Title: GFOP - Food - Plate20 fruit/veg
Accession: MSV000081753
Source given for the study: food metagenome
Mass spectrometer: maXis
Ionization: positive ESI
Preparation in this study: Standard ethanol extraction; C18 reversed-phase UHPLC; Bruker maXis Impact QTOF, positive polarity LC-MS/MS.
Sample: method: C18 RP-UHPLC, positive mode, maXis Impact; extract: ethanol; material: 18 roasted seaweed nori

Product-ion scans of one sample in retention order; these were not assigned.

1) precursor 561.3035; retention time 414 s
strong (>30%): 561.305
weak (<5%): 399.250

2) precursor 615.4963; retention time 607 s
strong (>30%): 313.273
medium (5-30%): 173.135 187.147 201.166 202.169 267.211 268.214 285.219 314.277 359.256 615.501
weak (<5%): 109.099 133.098 147.118 157.101 163.111 239.233 257.245

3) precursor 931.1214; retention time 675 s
strong (>30%): 931.121
medium (5-30%): 307.264 577.517 604.541 707.461 929.144

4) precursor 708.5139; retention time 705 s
strong (>30%): 495.266 551.332 607.392 608.395 663.458 664.457
medium (5-30%): 439.204 496.268 552.327 553.339 609.391 665.463
weak (<5%): 705.463
